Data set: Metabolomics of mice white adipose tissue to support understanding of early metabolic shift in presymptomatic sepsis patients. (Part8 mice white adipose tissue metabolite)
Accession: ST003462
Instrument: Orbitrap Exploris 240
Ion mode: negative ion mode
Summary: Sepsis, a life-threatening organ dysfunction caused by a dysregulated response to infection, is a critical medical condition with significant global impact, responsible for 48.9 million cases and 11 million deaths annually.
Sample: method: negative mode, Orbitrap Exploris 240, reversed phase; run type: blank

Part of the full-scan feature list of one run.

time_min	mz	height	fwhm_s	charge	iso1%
9.16	100.953	3.0e4	6	-	-
9.16	451.808	2.7e4	5	-	-
9.18	121.923	4.2e4	34	-	-
9.18	357.922	3.5e4	21	-	-
9.18	189.940	3.5e4	12	-	-
9.18	124.891	3.4e4	4	-	-
9.18	251.915	3.2e4	5	-	-
9.19	223.901	1.1e5	18	-	-
9.19	219.951	9.1e4	9	-	-
9.19	219.845	4.9e4	135	-	-
9.19	293.179	4.2e4	4	-	-
9.19	227.901	3.6e4	36	-	-
9.19	178.904	3.4e4	14	-	-
9.19	184.890	3.2e4	8	-	-
9.19	182.902	3.1e4	10	-	-
9.19	162.934	3.1e4	6	-	-
9.19	157.863	2.9e4	5	-	-
9.19	265.877	2.8e4	7	-	-
9.20	557.202	8.3e4	3	-	-
9.20	635.145	7.9e4	3	-	-
9.20	102.934	7.6e4	15	-	-
9.20	380.922	5.1e4	84	-	-
9.20	206.855	4.1e4	65	-	-
9.20	172.909	3.8e4	24	-	-
9.20	159.008	3.5e4	6	-	-
9.20	105.017	3.0e4	7	-	-
9.20	156.895	2.5e4	5	-	-
9.21	416.150	5.1e4	6	-	-
9.21	406.121	4.9e4	6	-	-
9.21	270.971	4.4e4	60	-	-
9.21	309.857	4.4e4	24	-	-
9.21	244.884	4.4e4	5	-	-
9.21	271.874	4.0e4	8	-	-
9.21	166.994	3.6e4	20	-	-
9.21	394.818	3.6e4	13	-	-
9.21	133.904	3.5e4	23	-	-
9.22	690.750	4.8e4	38	-	-
9.22	237.873	4.7e4	29	-	-
9.22	617.767	3.6e4	13	-	-
9.22	324.908	3.3e4	18	-	-
9.22	860.677	3.1e4	5	-	-
9.22	495.790	2.9e4	5	-	-
9.22	507.876	2.5e4	9	-	-
9.23	346.863	4.5e4	62	-	-
9.23	216.870	3.6e4	22	-	-
9.23	348.839	3.2e4	9	-	-
9.23	117.000	3.1e4	12	-	-
9.23	142.929	3.0e4	11	-	-
9.23	337.875	2.7e4	6	-	-
9.23	147.935	2.7e4	7	-	-
9.23	557.813	2.6e4	4	-	-
9.24	678.797	2.8e4	11	-	-
9.25	147.947	4.4e4	62	-	-
9.25	541.824	4.1e4	26	-	-
9.25	556.793	3.2e4	8	-	-
9.25	126.905	3.1e4	8	-	-
9.25	131.944	3.0e4	13	-	-
9.25	187.097	2.9e4	15	-	-
9.25	488.808	2.9e4	14	-	-
9.26	223.902	1.1e5	6	-	-
9.26	434.048	9.5e4	3	-	-
9.26	520.162	9.1e4	4	-	-
9.26	699.962	9.0e4	4	-	-
9.26	436.046	8.4e4	3	-	-
9.26	470.074	8.3e4	3	-	-
9.26	241.914	6.3e4	10	-	-
9.26	476.089	6.3e4	3	-	-
9.26	174.926	6.0e4	11	-	-
9.26	701.961	4.5e4	3	-	-
9.26	325.906	4.1e4	16	-	-
9.26	114.949	3.8e4	7	-	-
9.26	86.947	3.5e4	8	-	-
9.26	260.902	3.1e4	19	-	-
9.28	480.103	1.2e5	4	-	-
9.28	373.204	1.0e5	5	-	-
9.28	510.133	1.0e5	4	-	-
9.28	431.107	9.7e4	3	-	-
9.28	423.075	8.6e4	3	-	-
9.28	402.066	7.7e4	3	-	-
9.28	452.108	4.6e4	3	-	-
9.28	389.176	3.3e4	3	-	-
9.28	189.940	3.3e4	3	-	-
9.28	129.933	2.7e4	4	-	-
9.28	711.992	2.6e4	3	-	-
9.29	564.060	6.0e4	3	-	-
9.29	461.178	5.5e4	3	-	-
9.29	327.180	4.3e4	9	-	-
9.29	305.870	4.2e4	28	-	-
9.29	141.936	4.0e4	32	-	-
9.29	321.872	3.3e4	49	-	-
9.29	328.891	2.5e4	6	-	-
9.30	404.954	3.2e4	6	-	-
9.30	209.929	2.5e4	9	-	-
9.31	250.145	7.4e4	3	-	-
9.31	218.952	4.0e4	22	-	-
9.31	166.994	3.1e4	8	-	-
9.32	371.291	5.9e4	3	-	-
9.32	515.823	4.1e4	57	-	-
9.32	141.868	3.5e4	16	-	-
9.33	147.942	3.3e4	7	-	-
9.33	790.695	3.3e4	5	-	-
9.34	406.862	3.6e4	16	-	-
9.34	557.814	3.5e4	12	-	-
9.34	539.825	3.1e4	5	-	-
9.34	178.961	2.7e4	7	-	-
9.35	182.902	4.0e4	8	-	-
9.35	343.893	3.6e4	9	-	-
9.35	538.800	3.6e4	5	-	-
9.35	641.777	2.9e4	7	-	-
9.36	544.819	4.3e4	70	-	-
9.36	778.711	4.1e4	7	-	-
9.36	158.939	4.1e4	66	-	-
9.36	179.903	3.5e4	25	-	-
9.36	327.906	3.4e4	18	-	-
9.36	276.896	3.3e4	14	-	-
9.36	518.831	3.2e4	5	-	-
9.36	507.876	3.1e4	14	-	-
9.36	608.736	3.1e4	13	-	-
9.36	451.808	2.7e4	5	-	-
9.37	498.785	4.0e4	15	-	-
9.37	660.824	3.9e4	32	-	-
9.37	159.008	3.6e4	7	-	-
9.37	184.890	3.5e4	17	-	-
9.37	333.865	3.5e4	9	-	-
9.37	553.877	2.8e4	5	-	-
9.37	748.724	2.8e4	5	-	-
9.37	162.934	2.8e4	9	-	-
9.37	463.890	2.8e4	4	-	-
9.37	342.825	2.6e4	7	-	-
9.37	262.858	2.5e4	7	-	-
9.38	598.854	3.5e4	12	-	-
9.38	426.103	2.9e4	5	-	-
9.38	173.876	2.8e4	8	-	-
9.38	744.784	2.6e4	11	-	-
9.40	219.950	1.0e5	13	-	-
9.40	238.858	4.3e4	41	-	-
9.40	669.749	4.0e4	37	-	-
9.40	202.929	3.7e4	7	-	-
9.40	576.862	3.5e4	11	-	-
9.40	860.677	3.1e4	7	-	-
9.40	398.887	3.0e4	7	-	-
9.40	630.765	2.5e4	9	-	-
9.41	573.788	5.0e4	24	-	-
9.41	231.871	5.0e4	28	-	-
9.41	186.934	3.9e4	24	-	-
9.41	591.762	3.2e4	4	-	-
9.42	476.831	6.4e4	54	-	-
9.42	530.868	5.9e4	67	-	-
9.42	214.880	3.4e4	20	-	-
9.42	320.834	3.2e4	25	-	-
9.42	284.878	2.8e4	5	-	-
9.43	361.166	8.2e4	3	-	-
9.43	241.914	7.8e4	16	-	-
9.43	118.993	4.1e4	13	-	-
9.43	201.867	3.7e4	7	-	-
9.43	119.033	3.6e4	18	-	-
9.43	174.951	3.5e4	25	-	-
9.43	464.164	3.4e4	9	-	-
9.43	203.074	3.3e4	25	-	-
9.43	100.953	2.9e4	12	-	-
9.43	209.929	2.7e4	16	-	-
9.43	208.977	2.6e4	6	-	-
9.44	492.195	8.7e4	10	-	-
9.44	378.157	7.9e4	3	-	-
9.44	484.163	6.0e4	9	-	-
9.44	318.798	5.1e4	40	-	-
9.44	172.894	4.6e4	49	-	-
9.44	294.880	4.5e4	276	-	-
9.44	187.098	3.9e4	5	-	-
9.44	330.899	3.6e4	26	-	-
9.44	525.773	3.6e4	7	-	-
9.44	403.849	3.5e4	9	-	-
9.44	347.841	3.0e4	5	-	-
9.44	236.879	2.8e4	12	-	-
9.45	539.102	1.1e5	6	-	-
9.45	309.174	4.0e4	17	-	-
9.45	452.923	3.4e4	19	-	-
9.45	146.884	3.2e4	12	-	-
9.45	147.935	2.5e4	13	-	-
9.46	410.162	1.1e5	7	-	-
9.46	482.166	9.4e4	7	-	-
9.46	675.077	7.2e4	7	-	-
9.46	393.894	5.0e4	40	-	-
9.46	672.780	4.8e4	33	-	-
9.46	224.909	4.8e4	41	-	-
9.46	355.849	4.5e4	17	-	-
9.46	89.941	4.0e4	26	-	-
9.46	128.871	3.9e4	9	-	-
9.46	274.960	3.8e4	38	-	-
9.46	685.033	3.3e4	3	-	-
9.46	617.045	3.2e4	5	-	-
9.46	794.085	2.5e4	7	-	-
9.46	314.848	2.5e4	8	-	-
9.47	607.090	6.6e4	5	-	-
9.47	512.118	4.5e4	5	-	-
9.47	266.896	4.4e4	68	-	-
9.47	182.902	4.2e4	9	-	-
9.47	223.951	3.4e4	9	-	-
9.47	502.223	3.2e4	8	-	-
9.47	134.915	2.9e4	7	-	-
9.47	388.890	2.8e4	3	-	-
9.47	533.809	2.6e4	7	-	-
9.47	579.813	2.6e4	5	-	-
9.48	529.147	5.5e4	6	-	-
9.48	417.849	3.3e4	12	-	-
9.48	790.696	2.6e4	5	-	-
9.49	102.934	7.7e4	7	-	-
9.49	333.864	3.8e4	6	-	-
9.49	292.883	2.9e4	11	-	-
9.49	330.826	2.5e4	5	-	-
9.51	384.874	4.6e4	14	-	-
9.51	302.874	4.4e4	20	-	-
9.51	189.940	3.6e4	15	-	-
9.51	556.720	3.4e4	10	-	-
9.51	228.897	2.9e4	12	-	-
9.51	240.855	2.6e4	8	-	-
9.52	426.104	3.8e4	4	-	-
9.52	414.851	3.5e4	24	-	-
9.52	340.203	2.9e4	14	-	-
9.53	624.755	5.2e4	63	-	-
9.53	344.864	3.7e4	9	-	-
9.53	271.874	3.6e4	16	-	-
9.53	477.778	3.2e4	20	-	-
9.54	219.950	1.0e5	20	-	-
9.54	204.018	5.5e4	90	-	-
9.54	244.884	4.2e4	5	-	-
9.54	159.008	3.8e4	3	-	-
9.54	522.776	3.7e4	15	-	-
9.54	616.768	3.3e4	6	-	-
9.54	118.993	3.2e4	20	-	-
9.54	214.926	3.2e4	21	-	-
9.54	550.799	3.1e4	11	-	-
9.54	156.895	3.1e4	18	-	-
9.54	134.988	2.8e4	7	-	-
9.54	174.865	2.6e4	5	-	-
9.55	617.358	1.1e5	4	1	36
9.55	451.808	3.3e4	9	-	-
9.55	464.163	3.1e4	5	-	-
9.55	94.917	2.9e4	5	-	-
9.56	669.749	5.1e4	136	-	-
9.57	202.929	3.0e4	4	-	-
9.57	285.853	2.7e4	11	-	-
9.57	433.872	2.5e4	5	-	-
9.58	173.876	2.8e4	4	-	-
9.59	193.857	7.4e4	73	-	-
9.59	666.060	6.6e4	14	-	-
9.59	661.384	6.4e4	4	-	-
9.59	398.887	3.8e4	22	-	-
9.60	408.843	2.9e4	11	-	-
9.61	221.842	3.6e4	49	-	-
9.61	131.944	3.4e4	34	-	-
9.61	204.897	3.2e4	11	-	-
9.63	607.090	3.8e4	3	-	-
9.63	187.873	2.9e4	6	-	-
9.63	377.892	2.6e4	3	-	-
9.63	299.824	2.5e4	7	-	-
9.64	705.411	4.3e4	3	-	-
9.64	390.872	4.1e4	58	-	-
9.64	147.939	2.9e4	18	-	-
9.64	472.812	2.5e4	12	-	-
9.65	541.824	3.9e4	32	-	-
9.65	483.792	2.7e4	4	-	-
9.66	462.878	7.9e4	33	-	-
9.66	511.827	5.2e4	6	-	-
9.66	209.919	4.6e4	13	-	-
9.66	146.884	3.2e4	7	-	-
9.66	394.817	3.0e4	17	-	-
9.66	141.868	2.8e4	5	-	-
9.66	157.863	2.7e4	8	-	-
9.66	191.946	2.5e4	5	-	-
9.67	274.960	4.1e4	26	-	-
9.67	690.750	4.0e4	17	-	-
9.67	530.792	3.4e4	15	-	-
9.67	790.694	3.1e4	5	-	-
9.67	162.933	3.0e4	13	-	-
9.68	617.768	3.6e4	24	-	-
9.68	176.949	3.5e4	24	-	-
9.68	128.871	3.0e4	5	-	-
9.68	766.696	2.5e4	5	-	-
9.69	188.888	3.3e4	28	-	-
9.70	102.934	8.9e4	9	-	-
9.70	124.891	4.6e4	87	-	-
9.70	672.780	3.9e4	47	-	-
9.70	181.907	3.4e4	24	-	-
9.70	860.677	3.3e4	13	-	-
9.70	333.865	3.2e4	7	-	-
9.70	167.924	2.9e4	4	-	-
9.70	594.838	2.7e4	4	-	-
9.71	598.854	4.5e4	20	-	-
9.71	178.904	4.0e4	34	-	-
9.71	402.851	3.3e4	8	-	-
9.71	678.797	2.8e4	8	-	-
9.71	463.891	2.5e4	4	-	-
9.72	414.851	3.5e4	24	-	-
9.72	271.874	3.3e4	8	-	-
9.72	363.882	3.1e4	9	-	-
9.72	403.849	3.1e4	11	-	-
9.73	354.852	2.6e4	7	-	-
9.75	330.827	3.1e4	3	-	-
9.75	166.994	3.1e4	14	-	-
9.76	519.778	5.0e4	68	-	-
9.76	288.937	4.7e4	39	-	-
9.76	624.707	4.0e4	63	-	-
9.76	538.801	3.5e4	10	-	-
9.76	138.899	3.3e4	5	-	-
9.76	602.765	2.7e4	9	-	-
9.77	83.931	4.4e4	32	-	-
9.77	397.139	4.3e4	3	-	-
9.77	330.899	3.2e4	14	-	-
9.77	86.947	3.1e4	4	-	-
9.77	142.929	3.0e4	7	-	-
9.77	527.808	2.9e4	10	-	-
9.78	294.954	4.5e4	90	-	-
9.78	284.878	3.7e4	13	-	-
9.78	244.884	3.4e4	12	-	-
9.78	201.867	3.2e4	11	-	-
9.78	171.947	3.2e4	15	-	-
9.78	385.163	2.8e4	7	-	-
9.79	393.894	4.8e4	123	-	-
9.79	417.849	4.4e4	42	-	-
9.79	756.740	4.1e4	24	-	-
9.79	327.906	3.2e4	13	-	-
9.79	193.997	3.2e4	5	-	-
9.79	251.915	3.0e4	13	-	-
9.79	119.033	3.0e4	7	-	-
9.79	182.902	2.9e4	13	-	-
9.79	556.720	2.8e4	6	-	-
9.80	606.788	3.0e4	4	-	-
9.80	105.017	2.6e4	9	-	-
9.81	496.790	4.0e4	23	-	-
9.81	616.768	3.8e4	5	-	-
9.81	557.871	3.2e4	6	-	-
9.81	248.922	3.1e4	32	-	-
9.81	538.826	3.1e4	10	-	-
9.81	347.841	2.6e4	8	-	-
9.81	588.818	2.5e4	8	-	-
9.82	219.951	1.0e5	11	-	-
9.82	89.941	3.5e4	17	-	-
9.82	189.940	3.1e4	9	-	-
9.82	452.923	2.9e4	10	-	-
9.82	275.880	2.8e4	4	-	-
9.82	208.977	2.7e4	7	-	-
9.83	132.923	4.6e4	45	-	-
9.83	343.893	4.2e4	44	-	-
9.83	176.949	3.6e4	9	-	-
9.83	202.929	3.5e4	18	-	-
9.83	602.764	3.0e4	9	-	-
9.83	204.897	2.7e4	16	-	-
9.85	102.934	7.2e4	7	-	-
9.85	228.897	3.6e4	14	-	-
9.85	353.213	3.1e4	5	-	-
9.85	477.778	3.1e4	7	-	-
9.85	494.815	2.9e4	5	-	-
9.85	192.890	2.8e4	3	-	-
9.85	418.846	2.6e4	16	-	-
9.86	576.862	4.0e4	21	-	-
9.86	165.894	3.3e4	9	-	-
9.86	189.889	2.8e4	8	-	-
9.86	556.720	2.8e4	5	-	-
9.86	246.908	2.7e4	9	-	-
9.87	214.880	3.5e4	8	-	-
9.87	594.838	2.7e4	9	-	-
9.88	214.926	4.0e4	11	-	-
9.88	216.870	3.7e4	26	-	-
9.88	147.942	3.5e4	9	-	-
9.88	306.908	3.2e4	6	-	-
9.88	611.716	2.5e4	7	-	-
9.89	390.873	4.5e4	43	-	-
9.89	184.890	4.0e4	21	-	-
9.89	276.896	3.6e4	7	-	-
9.89	365.884	3.4e4	13	-	-
9.89	305.870	3.4e4	18	-	-
9.90	102.934	9.4e4	4	-	-
9.90	617.768	4.1e4	18	-	-
9.90	187.098	3.7e4	15	-	-
9.90	147.935	2.8e4	9	-	-
9.90	483.791	2.5e4	3	-	-
9.91	219.950	9.5e4	9	-	-
9.91	407.879	4.6e4	16	-	-
9.91	860.678	4.0e4	8	-	-
9.91	262.858	3.5e4	5	-	-
9.91	579.813	3.4e4	8	-	-
9.91	507.876	3.1e4	9	-	-
9.92	175.962	6.8e4	3	-	-
9.92	766.695	5.2e4	9	-	-
9.92	550.800	3.6e4	16	-	-
9.92	218.868	3.3e4	4	-	-
9.92	557.813	2.7e4	19	-	-
9.93	174.926	4.7e4	40	-	-
9.93	114.949	3.6e4	5	-	-
9.93	271.874	3.5e4	8	-	-
9.93	342.825	3.3e4	18	-	-
9.93	225.799	3.3e4	4	-	-
9.93	117.000	3.1e4	22	-	-
9.93	260.902	3.1e4	16	-	-
9.93	221.843	2.7e4	11	-	-
9.93	204.974	2.6e4	5	-	-
9.94	212.921	6.1e4	61	-	-
9.94	156.895	3.9e4	12	-	-
9.94	330.827	3.4e4	14	-	-
